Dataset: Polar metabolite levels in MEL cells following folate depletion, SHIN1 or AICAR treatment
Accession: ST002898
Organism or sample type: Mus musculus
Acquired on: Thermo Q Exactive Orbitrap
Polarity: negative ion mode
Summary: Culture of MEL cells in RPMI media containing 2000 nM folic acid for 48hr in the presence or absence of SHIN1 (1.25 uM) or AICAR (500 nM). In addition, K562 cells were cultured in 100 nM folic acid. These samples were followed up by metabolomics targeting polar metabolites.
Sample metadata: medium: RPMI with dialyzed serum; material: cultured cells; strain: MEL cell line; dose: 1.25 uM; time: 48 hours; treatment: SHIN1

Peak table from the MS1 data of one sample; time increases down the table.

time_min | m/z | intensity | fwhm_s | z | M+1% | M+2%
9.72 | 187.024 | 2.3e5 | 11 | - | - | -
9.72 | 323.042 | 2.2e5 | 11 | - | - | -
9.72 | 130.998 | 2.1e5 | 60 | - | - | -
9.72 | 244.046 | 1.9e5 | 27 | - | - | -
9.72 | 367.052 | 1.9e5 | 9 | - | - | -
9.72 | 249.042 | 1.8e5 | 9 | - | - | -
9.72 | 219.051 | 1.5e5 | 11 | - | - | -
9.72 | 273.025 | 1.4e5 | 9 | - | - | -
9.72 | 324.065 | 1.3e5 | 9 | - | - | -
9.72 | 263.040 | 1.3e5 | 23 | - | - | -
9.72 | 257.030 | 1.3e5 | 11 | - | - | -
9.72 | 281.248 | 1.3e5 | 64 | - | - | -
9.72 | 103.999 | 1.3e5 | 73 | - | - | -
9.72 | 77.028 | 1.2e5 | 11 | - | - | -
9.72 | 397.129 | 1.1e5 | 11 | - | - | -
9.72 | 248.041 | 1.1e5 | 11 | - | - | -
9.72 | 157.014 | 1.0e5 | 11 | - | - | -
9.72 | 137.034 | 8.2e4 | 14 | - | - | -
9.72 | 100.988 | 8.1e4 | 9 | - | - | -
9.72 | 505.058 | 7.0e4 | 14 | - | - | -
9.76 | 318.083 | 8.7e5 | 32 | 1 | 18 | -
9.76 | 278.057 | 7.1e5 | 11 | - | - | -
9.76 | 306.076 | 5.8e5 | 27 | - | - | -
9.76 | 348.057 | 5.5e5 | 11 | - | - | -
9.76 | 317.015 | 5.1e5 | 37 | - | - | -
9.76 | 337.063 | 4.7e5 | 11 | - | - | -
9.76 | 314.051 | 4.1e5 | 11 | - | - | -
9.76 | 315.036 | 3.6e5 | 14 | - | - | -
9.76 | 202.003 | 3.5e5 | 16 | - | - | -
9.76 | 84.009 | 2.9e5 | 352 | - | - | -
9.76 | 347.042 | 2.7e5 | 11 | - | - | -
9.76 | 259.009 | 2.7e5 | 23 | - | - | -
9.76 | 383.084 | 2.3e5 | 9 | - | - | -
9.76 | 262.056 | 2.2e5 | 18 | - | - | -
9.76 | 239.003 | 2.1e5 | 21 | - | - | -
9.76 | 247.045 | 2.0e5 | 27 | - | - | -
9.76 | 261.025 | 1.8e5 | 57 | - | - | -
9.76 | 289.020 | 1.7e5 | 21 | - | - | -
9.76 | 321.046 | 1.5e5 | 23 | - | - | -
9.76 | 208.046 | 1.3e5 | 9 | - | - | -
9.76 | 217.035 | 1.3e5 | 11 | - | - | -
9.76 | 307.067 | 1.2e5 | 9 | - | - | -
9.76 | 350.073 | 1.1e5 | 14 | - | - | -
9.76 | 130.087 | 1.1e5 | 16 | - | - | -
9.76 | 391.032 | 1.1e5 | 9 | - | - | -
9.79 | 323.062 | 7.3e5 | 25 | - | - | -
9.79 | 145.998 | 6.7e5 | 9 | - | - | -
9.79 | 315.068 | 6.1e5 | 11 | - | - | -
9.79 | 146.055 | 5.4e5 | 11 | - | - | -
9.79 | 320.062 | 5.1e5 | 32 | - | - | -
9.79 | 331.046 | 4.0e5 | 14 | - | - | -
9.79 | 114.056 | 3.7e5 | 64 | - | - | -
9.79 | 146.058 | 3.4e5 | 9 | - | - | -
9.79 | 110.985 | 3.4e5 | 11 | - | - | -
9.79 | 260.041 | 3.2e5 | 16 | - | - | -
9.79 | 353.072 | 2.8e5 | 11 | - | - | -
9.79 | 379.052 | 2.6e5 | 14 | - | - | -
9.79 | 313.067 | 2.2e5 | 14 | - | - | -
9.79 | 331.055 | 2.2e5 | 14 | - | - | -
9.79 | 276.072 | 2.1e5 | 16 | - | - | -
9.79 | 155.994 | 1.8e5 | 32 | - | - | -
9.79 | 326.072 | 1.4e5 | 16 | - | - | -
9.79 | 290.069 | 1.4e5 | 9 | - | - | -
9.79 | 159.029 | 1.3e5 | 11 | - | - | -
9.79 | 416.083 | 1.3e5 | 11 | - | - | -
9.79 | 423.029 | 1.3e5 | 18 | - | - | -
9.79 | 285.025 | 1.2e5 | 11 | - | - | -
9.79 | 308.062 | 1.1e5 | 16 | - | - | -
9.79 | 338.073 | 1.1e5 | 14 | - | - | -
9.79 | 141.019 | 1.1e5 | 11 | - | - | -
9.79 | 218.030 | 1.1e5 | 14 | - | - | -
9.79 | 127.998 | 1.0e5 | 14 | - | - | -
9.79 | 334.058 | 7.9e4 | 27 | - | - | -
9.79 | 514.111 | 6.0e4 | 9 | - | - | -
9.83 | 107.066 | 2.6e5 | 11 | - | - | -
9.83 | 184.002 | 2.4e5 | 16 | - | - | -
9.83 | 232.082 | 2.3e5 | 11 | - | - | -
9.83 | 335.062 | 2.2e5 | 21 | - | - | -
9.83 | 288.036 | 2.1e5 | 16 | - | - | -
9.83 | 339.057 | 2.1e5 | 21 | - | - | -
9.83 | 335.073 | 2.0e5 | 14 | - | - | -
9.83 | 293.099 | 2.0e5 | 9 | - | - | -
9.83 | 172.061 | 1.8e5 | 14 | - | - | -
9.83 | 129.032 | 1.7e5 | 11 | - | - | -
9.83 | 346.058 | 1.6e5 | 14 | - | - | -
9.83 | 221.030 | 1.6e5 | 21 | - | - | -
9.83 | 228.051 | 1.4e5 | 16 | - | - | -
9.83 | 286.056 | 1.1e5 | 11 | - | - | -
9.83 | 520.037 | 9.7e4 | 9 | - | - | -
9.83 | 371.073 | 9.0e4 | 9 | - | - | -
9.83 | 515.113 | 6.4e4 | 7 | - | - | -
9.87 | 146.091 | 4.3e5 | 11 | - | - | -
9.87 | 186.025 | 4.2e5 | 16 | - | - | -
9.87 | 128.030 | 3.4e5 | 11 | - | - | -
9.87 | 512.051 | 3.3e5 | 14 | 1 | 20 | 4
9.87 | 300.072 | 3.0e5 | 11 | - | - | -
9.87 | 346.041 | 3.0e5 | 14 | - | - | -
9.87 | 291.035 | 2.2e5 | 41 | - | - | -
9.87 | 265.056 | 1.9e5 | 23 | - | - | -
9.87 | 351.093 | 1.7e5 | 9 | - | - | -
9.87 | 203.535 | 1.7e5 | 16 | - | - | -
9.87 | 232.046 | 1.6e5 | 23 | - | - | -
9.87 | 100.040 | 1.6e5 | 27 | - | - | -
9.87 | 498.147 | 1.6e5 | 9 | - | - | -
9.87 | 157.123 | 1.3e5 | 64 | - | - | -
9.87 | 218.067 | 1.3e5 | 16 | - | - | -
9.87 | 146.475 | 1.0e5 | 9 | - | - | -
9.87 | 206.030 | 8.7e4 | 27 | - | - | -
9.87 | 124.988 | 8.3e4 | 39 | - | - | -
9.87 | 511.055 | 7.2e4 | 13 | - | - | -
9.87 | 118.051 | 6.8e4 | 51 | - | - | -
9.87 | 91.720 | 6.4e4 | 9 | - | - | -
9.87 | 506.097 | 5.8e4 | 7 | - | - | -
9.91 | 277.056 | 7.1e5 | 34 | - | - | -
9.91 | 267.072 | 5.9e5 | 16 | - | - | -
9.91 | 122.985 | 5.2e5 | 14 | - | - | -
9.91 | 78.959 | 5.0e5 | 14 | - | - | -
9.91 | 351.057 | 4.3e5 | 21 | 1 | 17 | -
9.91 | 152.011 | 3.1e5 | 11 | - | - | -
9.91 | 201.040 | 2.4e5 | 14 | - | - | -
9.91 | 168.043 | 2.1e5 | 16 | - | - | -
9.91 | 223.046 | 2.0e5 | 14 | - | - | -
9.91 | 302.044 | 2.0e5 | 9 | - | - | -
9.91 | 95.962 | 1.8e5 | 14 | - | - | -
9.91 | 167.035 | 1.6e5 | 9 | - | - | -
9.91 | 264.072 | 1.5e5 | 14 | - | - | -
9.91 | 317.031 | 1.3e5 | 9 | - | - | -
9.91 | 351.038 | 1.2e5 | 11 | - | - | -
9.91 | 260.077 | 1.1e5 | 14 | - | - | -
9.91 | 170.046 | 1.0e5 | 23 | - | - | -
9.91 | 127.999 | 1.0e5 | 50 | - | - | -
9.91 | 324.065 | 9.3e4 | 9 | - | - | -
9.91 | 122.024 | 5.9e4 | 11 | - | - | -
9.95 | 300.036 | 6.1e5 | 16 | - | - | -
9.95 | 301.065 | 5.3e5 | 11 | - | - | -
9.95 | 132.024 | 3.7e5 | 9 | - | - | -
9.95 | 315.095 | 2.8e5 | 11 | - | - | -
9.95 | 343.091 | 2.4e5 | 9 | - | - | -
9.95 | 558.065 | 1.5e5 | 14 | - | - | -
9.95 | 306.063 | 1.3e5 | 14 | - | - | -
9.95 | 333.092 | 1.2e5 | 14 | - | - | -
9.95 | 315.056 | 8.0e4 | 14 | - | - | -
9.95 | 376.069 | 6.7e4 | 9 | - | - | -
9.95 | 280.067 | 6.6e4 | 9 | - | - | -
9.95 | 307.067 | 5.7e4 | 11 | - | - | -
9.98 | 287.049 | 5.6e5 | 9 | - | - | -
9.98 | 334.046 | 3.3e5 | 14 | - | - | -
9.98 | 200.020 | 3.3e5 | 34 | - | - | -
9.98 | 334.125 | 3.0e5 | 14 | - | - | -
9.98 | 88.988 | 1.9e5 | 69 | - | - | -
9.98 | 133.027 | 1.9e5 | 11 | - | - | -
9.98 | 172.010 | 1.8e5 | 9 | - | - | -
9.98 | 136.037 | 9.6e4 | 11 | - | - | -
9.98 | 298.056 | 7.8e4 | 9 | - | - | -
9.98 | 337.077 | 7.2e4 | 18 | - | - | -
10.02 | 307.083 | 5.7e5 | 14 | - | - | -
10.02 | 319.076 | 5.4e5 | 11 | 1 | 14 | -
10.02 | 363.073 | 3.8e5 | 14 | - | - | -
10.02 | 132.035 | 3.5e5 | 9 | - | - | -
10.02 | 419.046 | 3.0e5 | 16 | - | - | -
10.02 | 280.056 | 2.8e5 | 14 | - | - | -
10.02 | 391.032 | 2.5e5 | 11 | - | - | -
10.02 | 347.122 | 2.3e5 | 14 | - | - | -
10.02 | 249.025 | 2.1e5 | 16 | - | - | -
10.02 | 352.069 | 1.7e5 | 18 | - | - | -
10.02 | 466.101 | 1.6e5 | 11 | - | - | -
10.02 | 273.025 | 1.5e5 | 21 | - | - | -
10.02 | 197.009 | 1.5e5 | 23 | - | - | -
10.02 | 522.090 | 1.3e5 | 9 | - | - | -
10.02 | 272.053 | 1.3e5 | 11 | - | - | -
10.02 | 212.020 | 1.1e5 | 25 | - | - | -
10.02 | 187.987 | 1.0e5 | 9 | - | - | -
10.02 | 349.057 | 1.0e5 | 23 | - | - | -
10.02 | 230.030 | 1.0e5 | 16 | - | - | -
10.02 | 261.061 | 9.5e4 | 21 | - | - | -
10.02 | 341.109 | 9.0e4 | 28 | - | - | -
10.02 | 283.067 | 7.8e4 | 9 | - | - | -
10.02 | 156.030 | 7.2e4 | 48 | - | - | -
10.02 | 92.047 | 6.5e4 | 9 | - | - | -
10.02 | 189.004 | 5.9e4 | 9 | - | - | -
10.02 | 152.035 | 5.9e4 | 9 | - | - | -
10.02 | 181.014 | 5.9e4 | 18 | - | - | -
10.06 | 268.030 | 4.0e5 | 23 | - | - | -
10.06 | 350.053 | 3.0e5 | 23 | - | - | -
10.06 | 118.998 | 3.0e5 | 43 | - | - | -
10.06 | 164.049 | 2.8e5 | 9 | - | - | -
10.06 | 171.006 | 2.7e5 | 14 | - | - | -
10.06 | 290.051 | 2.6e5 | 57 | - | - | -
10.06 | 199.024 | 2.5e5 | 23 | - | - | -
10.06 | 246.062 | 1.8e5 | 27 | - | - | -
10.06 | 190.053 | 1.3e5 | 23 | - | - | -
10.06 | 299.052 | 1.2e5 | 14 | - | - | -
10.06 | 495.127 | 1.2e5 | 11 | - | - | -
10.06 | 316.031 | 9.6e4 | 16 | - | - | -
10.06 | 250.056 | 9.2e4 | 9 | - | - | -
10.06 | 164.046 | 9.1e4 | 11 | - | - | -
10.06 | 506.123 | 6.6e4 | 6 | - | - | -
10.06 | 432.078 | 6.0e4 | 23 | - | - | -
10.10 | 351.102 | 5.0e5 | 11 | 1 | 11 | -
10.10 | 229.035 | 4.5e5 | 50 | - | - | -
10.10 | 329.120 | 3.3e5 | 14 | - | - | -
10.10 | 409.098 | 2.9e5 | 16 | - | - | -
10.10 | 282.083 | 2.0e5 | 11 | - | - | -
10.10 | 165.053 | 1.5e5 | 18 | - | - | -
10.10 | 319.030 | 1.2e5 | 21 | - | - | -
10.10 | 220.013 | 1.2e5 | 16 | - | - | -
10.10 | 300.048 | 1.1e5 | 21 | - | - | -
10.10 | 267.033 | 1.0e5 | 18 | - | - | -
10.10 | 126.019 | 6.8e4 | 53 | - | - | -
10.10 | 179.019 | 6.7e4 | 39 | - | - | -
10.10 | 198.040 | 6.6e4 | 28 | - | - | -
10.14 | 186.038 | 7.4e5 | 18 | - | - | -
10.14 | 201.004 | 5.0e5 | 14 | 1 | 10 | -
10.14 | 234.025 | 4.5e5 | 14 | - | - | -
10.14 | 160.025 | 4.2e5 | 11 | - | - | -
10.14 | 306.046 | 2.9e5 | 21 | - | - | -
10.14 | 344.026 | 2.1e5 | 16 | - | - | -
10.14 | 119.035 | 1.8e5 | 55 | - | - | -
10.14 | 411.068 | 1.7e5 | 18 | - | - | -
10.14 | 305.071 | 1.5e5 | 16 | - | - | -
10.14 | 448.103 | 1.4e5 | 14 | - | - | -
10.14 | 211.001 | 1.4e5 | 21 | - | - | -
10.14 | 204.036 | 1.4e5 | 18 | - | - | -
10.14 | 249.061 | 9.9e4 | 14 | - | - | -
10.14 | 333.046 | 9.7e4 | 21 | - | - | -
10.14 | 506.172 | 8.4e4 | 14 | - | - | -
10.14 | 240.015 | 7.6e4 | 16 | - | - | -
10.14 | 171.030 | 7.5e4 | 14 | - | - | -
10.14 | 447.991 | 7.4e4 | 11 | - | - | -
10.14 | 234.061 | 6.5e4 | 25 | - | - | -
10.14 | 164.000 | 6.4e4 | 9 | - | - | -
10.14 | 361.041 | 5.7e4 | 28 | - | - | -
10.14 | 116.007 | 5.6e4 | 18 | - | - | -
10.14 | 502.119 | 5.5e4 | 10 | - | - | -
10.18 | 362.073 | 4.7e5 | 25 | - | - | -
10.18 | 110.024 | 2.1e5 | 53 | - | - | -
10.18 | 243.014 | 1.7e5 | 16 | - | - | -
10.18 | 125.047 | 1.6e5 | 11 | - | - | -
10.18 | 466.002 | 1.5e5 | 16 | - | - | -
10.18 | 460.073 | 1.3e5 | 14 | - | - | -
10.18 | 359.037 | 1.3e5 | 11 | - | - | -
10.18 | 491.096 | 1.1e5 | 14 | - | - | -
10.18 | 346.007 | 1.0e5 | 23 | - | - | -
10.18 | 510.073 | 9.2e4 | 17 | - | - | -
10.18 | 524.100 | 6.9e4 | 11 | - | - | -
10.18 | 317.051 | 6.5e4 | 21 | - | - | -
10.18 | 162.041 | 5.9e4 | 14 | - | - | -
10.18 | 312.093 | 5.5e4 | 11 | - | - | -
10.21 | 71.014 | 6.6e5 | 18 | - | - | -
10.21 | 313.044 | 6.1e5 | 11 | - | - | -
10.21 | 158.993 | 3.8e5 | 14 | - | - | -
10.21 | 487.100 | 3.3e5 | 11 | - | - | -
10.21 | 364.052 | 3.2e5 | 14 | - | - | -
10.21 | 382.079 | 2.4e5 | 25 | - | - | -
10.21 | 380.064 | 1.3e5 | 25 | - | - | -
10.21 | 293.051 | 1.3e5 | 41 | - | - | -
10.21 | 529.082 | 1.0e5 | 9 | - | - | -
10.21 | 321.094 | 8.5e4 | 32 | - | - | -
10.21 | 381.083 | 6.1e4 | 28 | - | - | -
10.25 | 133.014 | 7.1e5 | 14 | - | - | -
10.25 | 628.058 | 3.9e5 | 16 | 1 | 24 | -
10.25 | 323.028 | 2.1e5 | 14 | - | - | -
10.25 | 208.028 | 1.5e5 | 11 | - | - | -
10.25 | 90.028 | 1.4e5 | 11 | - | - | -
10.25 | 219.051 | 1.3e5 | 14 | - | - | -
10.25 | 243.098 | 1.2e5 | 14 | - | - | -
10.25 | 164.065 | 1.1e5 | 21 | - | - | -
10.25 | 112.040 | 9.5e4 | 123 | - | - | -
10.25 | 520.118 | 9.0e4 | 14 | - | - | -
10.25 | 403.062 | 8.9e4 | 18 | - | - | -
10.25 | 222.061 | 8.5e4 | 9 | - | - | -
10.25 | 353.037 | 7.4e4 | 11 | - | - | -
10.25 | 276.072 | 6.3e4 | 16 | - | - | -
10.25 | 112.999 | 5.9e4 | 48 | - | - | -
10.25 | 123.902 | 5.8e4 | 28 | - | - | -
10.25 | 289.067 | 5.7e4 | 16 | - | - | -
10.29 | 613.141 | 8.9e5 | 11 | 1 | 22 | 6
10.29 | 202.072 | 5.9e5 | 16 | 1 | 11 | -
10.29 | 176.020 | 5.6e5 | 11 | - | - | -
10.29 | 379.029 | 5.0e5 | 11 | - | - | -
10.29 | 148.033 | 4.5e5 | 28 | - | - | -
10.29 | 331.007 | 3.1e5 | 9 | - | - | -
10.29 | 157.014 | 2.7e5 | 18 | - | - | -
10.29 | 332.062 | 2.7e5 | 32 | - | - | -
10.29 | 204.999 | 2.1e5 | 62 | - | - | -
10.29 | 96.977 | 2.1e5 | 57 | - | - | -
10.29 | 219.014 | 2.1e5 | 28 | - | - | -
10.29 | 236.041 | 1.6e5 | 11 | - | - | -
10.29 | 73.029 | 1.6e5 | 14 | - | - | -
10.29 | 338.989 | 1.5e5 | 11 | - | - | -
10.29 | 347.002 | 1.4e5 | 9 | - | - | -
10.29 | 111.020 | 1.4e5 | 18 | - | - | -
10.29 | 204.015 | 1.4e5 | 18 | - | - | -
10.29 | 246.968 | 1.3e5 | 11 | - | - | -
10.29 | 378.067 | 1.3e5 | 28 | - | - | -
10.29 | 217.035 | 1.3e5 | 16 | - | - | -
10.29 | 78.959 | 1.2e5 | 14 | - | - | -
10.29 | 389.058 | 1.2e5 | 30 | - | - | -
10.29 | 135.971 | 1.1e5 | 51 | - | - | -
10.29 | 124.040 | 1.0e5 | 53 | - | - | -
10.29 | 149.034 | 9.3e4 | 28 | - | - | -
10.29 | 203.067 | 9.1e4 | 16 | - | - | -
10.29 | 307.030 | 7.6e4 | 9 | - | - | -
10.29 | 144.066 | 7.2e4 | 39 | - | - | -
10.29 | 115.040 | 6.9e4 | 32 | - | - | -
10.29 | 376.052 | 6.7e4 | 9 | - | - | -
10.29 | 138.019 | 6.3e4 | 30 | - | - | -
10.29 | 356.047 | 5.8e4 | 11 | - | - | -
10.33 | 231.014 | 8.6e5 | 16 | 1 | 9 | -
10.33 | 143.994 | 8.1e5 | 11 | - | - | -
10.33 | 72.009 | 4.3e5 | 11 | - | - | -
10.33 | 427.053 | 3.3e5 | 14 | - | - | -
10.33 | 143.035 | 3.3e5 | 16 | - | - | -
10.33 | 343.042 | 3.2e5 | 16 | 1 | 16 | -
10.33 | 346.018 | 3.1e5 | 9 | - | - | -
10.33 | 218.030 | 1.5e5 | 30 | - | - | -
10.33 | 141.019 | 9.9e4 | 41 | - | - | -
10.33 | 246.026 | 7.9e4 | 21 | - | - | -
10.33 | 426.056 | 6.9e4 | 12 | - | - | -
10.33 | 229.046 | 6.8e4 | 16 | - | - | -
10.37 | 334.046 | 8.7e5 | 9 | - | - | -
10.37 | 165.040 | 7.5e5 | 21 | 1 | 4 | -
10.37 | 352.057 | 6.8e5 | 9 | - | - | -
10.37 | 321.027 | 5.6e5 | 9 | - | - | -
10.37 | 275.040 | 4.3e5 | 57 | 1 | 10 | -
10.37 | 85.029 | 4.0e5 | 25 | - | - | -
10.37 | 322.045 | 3.0e5 | 9 | - | - | -
10.37 | 378.031 | 2.7e5 | 12 | - | - | -
10.37 | 90.971 | 2.5e5 | 67 | - | - | -
10.37 | 171.006 | 2.1e5 | 12 | - | - | -
10.37 | 239.003 | 2.0e5 | 9 | - | - | -
10.37 | 367.052 | 1.9e5 | 21 | - | - | -
10.37 | 356.002 | 1.8e5 | 7 | - | - | -
10.37 | 305.032 | 1.8e5 | 7 | - | - | -
10.37 | 168.028 | 1.6e5 | 7 | - | - | -
10.37 | 187.024 | 1.6e5 | 64 | - | - | -
10.37 | 217.016 | 1.1e5 | 14 | - | - | -
10.37 | 116.959 | 9.0e4 | 60 | - | - | -
10.37 | 171.041 | 8.9e4 | 16 | - | - | -
10.37 | 397.043 | 8.3e4 | 18 | - | - | -
10.37 | 230.030 | 8.0e4 | 16 | - | - | -
10.37 | 260.088 | 5.9e4 | 9 | - | - | -
10.37 | 291.053 | 5.6e4 | 12 | - | - | -
10.41 | 231.051 | 9.1e5 | 14 | 1 | 11 | -
10.41 | 391.032 | 7.0e5 | 16 | 1 | 12 | -
10.41 | 419.068 | 2.6e5 | 18 | - | - | -
10.41 | 408.047 | 2.1e5 | 16 | - | - | -
10.41 | 390.036 | 1.9e5 | 16 | - | - | -
10.41 | 83.014 | 1.8e5 | 30 | - | - | -
10.41 | 248.040 | 1.7e5 | 32 | - | - | -
10.41 | 74.994 | 9.5e4 | 44 | - | - | -
10.41 | 313.004 | 9.0e4 | 23 | - | - | -
10.41 | 213.001 | 6.6e4 | 14 | - | - | -
10.44 | 101.024 | 9.2e5 | 69 | - | - | -
10.44 | 239.016 | 3.6e5 | 12 | - | - | -
10.44 | 152.980 | 2.6e5 | 16 | - | - | -
10.44 | 371.047 | 2.3e5 | 37 | - | - | -
10.44 | 245.030 | 2.1e5 | 16 | - | - | -
10.44 | 116.983 | 2.0e5 | 62 | - | - | -
10.44 | 390.981 | 1.8e5 | 18 | - | - | -
10.44 | 294.993 | 1.6e5 | 28 | - | - | -
10.44 | 372.971 | 1.6e5 | 16 | - | - | -
10.44 | 229.083 | 1.5e5 | 14 | - | - | -
10.44 | 214.035 | 8.5e4 | 18 | - | - | -
10.44 | 333.070 | 8.1e4 | 14 | - | - | -
10.44 | 342.047 | 6.1e4 | 18 | - | - | -
10.48 | 247.030 | 6.1e5 | 14 | - | - | -
10.48 | 407.027 | 5.0e5 | 14 | 1 | 11 | -
10.48 | 425.038 | 3.0e5 | 14 | 1 | 13 | -
10.48 | 153.030 | 1.6e5 | 14 | - | - | -
10.48 | 406.031 | 1.4e5 | 12 | - | - | -
10.48 | 424.041 | 8.5e4 | 12 | - | - | -
10.52 | 347.040 | 8.5e5 | 12 | 1 | 11 | 9
10.52 | 260.041 | 4.3e5 | 12 | - | - | -
10.52 | 423.022 | 2.3e5 | 12 | - | - | -
10.52 | 330.046 | 2.1e5 | 41 | - | - | -
10.52 | 153.019 | 1.9e5 | 28 | - | - | -
10.52 | 228.997 | 1.8e5 | 16 | - | - | -
10.52 | 310.988 | 1.6e5 | 12 | - | - | -
10.52 | 399.041 | 1.5e5 | 12 | - | - | -
10.52 | 358.041 | 1.4e5 | 14 | - | - | -
10.52 | 247.045 | 1.3e5 | 18 | - | - | -
10.52 | 415.036 | 1.3e5 | 9 | - | - | -
10.52 | 198.954 | 1.2e5 | 32 | - | - | -
10.52 | 276.072 | 1.1e5 | 12 | - | - | -
10.52 | 258.025 | 1.0e5 | 16 | - | - | -
10.52 | 154.947 | 1.0e5 | 37 | - | - | -
10.52 | 410.563 | 9.1e4 | 12 | - | - | -
10.52 | 382.550 | 8.3e4 | 14 | - | - | -
10.52 | 394.063 | 8.2e4 | 25 | - | - | -
10.52 | 232.924 | 8.2e4 | 30 | - | - | -
10.52 | 295.070 | 7.4e4 | 12 | - | - | -
10.52 | 258.921 | 6.7e4 | 23 | - | - | -
10.52 | 295.030 | 6.0e4 | 12 | - | - | -
10.52 | 254.697 | 5.9e4 | 9 | - | - | -
10.52 | 388.966 | 5.8e4 | 9 | - | - | -
10.52 | 76.012 | 5.6e4 | 21 | - | - | -
10.56 | 351.037 | 6.6e5 | 12 | 1 | 12 | -
10.56 | 341.072 | 5.7e5 | 23 | 1 | 12 | -
10.56 | 172.958 | 4.7e5 | 39 | - | - | -
